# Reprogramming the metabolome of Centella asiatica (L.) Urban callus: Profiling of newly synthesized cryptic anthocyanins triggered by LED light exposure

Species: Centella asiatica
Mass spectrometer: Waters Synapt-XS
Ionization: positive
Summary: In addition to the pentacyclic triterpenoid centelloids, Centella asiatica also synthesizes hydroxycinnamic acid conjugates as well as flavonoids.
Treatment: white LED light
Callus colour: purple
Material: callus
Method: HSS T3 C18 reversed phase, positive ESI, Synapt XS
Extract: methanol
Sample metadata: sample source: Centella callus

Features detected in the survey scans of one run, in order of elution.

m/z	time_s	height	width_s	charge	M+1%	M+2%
453.177	347	3.0e2	2	-	-	-
384.180	347	2.9e2	6	-	-	-
266.111	347	5.1e2	9	-	-	-
396.144	347	4.0e2	2	-	-	-
616.204	347	3.4e2	2	-	-	-
196.116	347	2.2e2	3	-	-	-
633.175	347	4.7e2	4	1	49	21
618.205	347	2.6e2	5	-	-	-
600.242	347	4.0e2	5	-	-	-
617.205	347	3.6e2	6	2	67	-
314.104	347	3.0e2	2	-	-	-
755.276	347	2.5e2	3	2	71	-
224.149	347	2.4e2	4	-	-	-
763.273	347	2.0e2	5	-	-	-
340.193	347	5.0e2	1	-	-	-
609.233	347	3.5e2	8	-	-	-
608.294	347	2.3e2	2	-	-	-
469.237	347	2.2e2	1	-	-	-
358.134	348	3.3e2	3	-	-	-
755.296	348	3.0e2	3	1	29	-
908.306	348	2.0e2	4	-	-	-
453.163	348	2.0e2	3	-	-	-
245.172	348	2.3e2	5	-	-	-
396.161	348	3.2e2	2	-	-	-
251.087	348	2.7e2	3	-	-	-
461.658	348	2.7e2	1	-	-	-
937.284	348	2.9e2	4	1	40	-
208.072	349	2.8e2	14	-	-	-
304.177	349	3.6e2	5	-	-	-
199.125	349	3.4e2	4	-	-	-
389.074	349	2.2e2	3	-	-	-
396.136	349	3.9e2	4	-	-	-
461.667	349	3.4e2	6	-	-	-
195.084	349	2.6e2	3	-	-	-
616.230	350	3.4e2	2	-	-	-
600.231	350	2.5e2	2	2	74	-
369.179	350	2.3e2	3	-	-	-
247.150	350	6.4e2	4	-	-	-
316.113	350	3.7e2	5	-	-	-
908.332	350	2.9e2	5	-	-	-
284.147	350	2.1e2	3	-	-	-
643.174	350	2.2e2	4	-	-	-
763.284	350	1.9e2	7	-	-	-
375.124	350	4.4e2	1	-	-	-
609.222	350	3.2e2	4	-	-	-
251.176	350	2.6e2	2	-	-	-
470.654	350	2.2e2	6	2	77	-
363.198	350	2.0e2	3	-	-	-
356.191	350	5.4e2	3	-	-	-
334.091	350	2.9e2	11	-	-	-
453.179	350	2.7e2	3	-	-	-
616.707	351	2.4e2	4	-	-	-
657.207	351	2.2e2	7	2	50	-
937.290	351	4.1e2	11	-	-	-
616.210	351	3.5e2	12	-	-	-
453.172	351	3.4e2	8	2	50	-
469.159	351	2.9e2	3	-	-	-
600.242	351	2.1e2	3	2	67	-
412.217	352	2.4e2	2	-	-	-
354.170	352	2.1e2	8	-	-	-
500.158	352	2.4e2	2	-	-	-
937.320	352	2.1e2	5	-	-	-
340.103	352	7.1e2	8	1	27	-
145.062	352	4.1e2	8	-	-	-
181.113	352	2.9e2	3	-	-	-
928.267	352	2.5e2	3	1	73	-
315.098	352	5.3e2	3	-	-	-
274.088	352	3.1e2	4	-	-	-
545.232	352	3.0e2	1	-	-	-
435.152	353	7.1e2	5	1	30	-
375.127	353	6.7e2	8	-	-	-
500.168	353	3.0e2	4	-	-	-
574.221	353	2.8e2	5	-	-	-
565.190	353	2.5e2	1	-	-	-
745.245	353	2.3e2	3	-	-	-
600.233	353	2.2e2	2	-	-	-
193.070	353	2.0e2	2	-	-	-
159.043	353	6.5e2	9	-	-	-
291.112	353	4.4e2	5	-	-	-
445.126	353	2.6e2	8	-	-	-
109.038	353	2.3e2	5	-	-	-
251.085	353	2.1e2	1	-	-	-
907.336	353	7.0e2	4	-	-	-
233.076	353	5.7e2	8	-	-	-
396.131	353	3.5e2	8	1	33	23
937.272	353	2.8e2	2	-	-	-
317.072	353	2.6e2	3	-	-	-
253.094	353	3.2e2	4	-	-	-
193.067	353	2.9e2	7	-	-	-
297.089	353	2.8e2	3	-	-	-
285.086	353	2.8e2	3	-	-	-
745.228	353	2.0e2	7	-	-	-
426.108	354	2.5e2	5	-	-	-
439.178	354	2.2e2	3	-	-	-
259.104	354	7.0e2	10	-	-	-
590.256	354	5.4e2	4	1	27	-
181.065	354	3.0e2	3	-	-	-
527.192	354	3.0e2	5	1	29	-
207.081	354	2.0e2	3	-	-	-
322.093	354	2.0e2	4	-	-	-
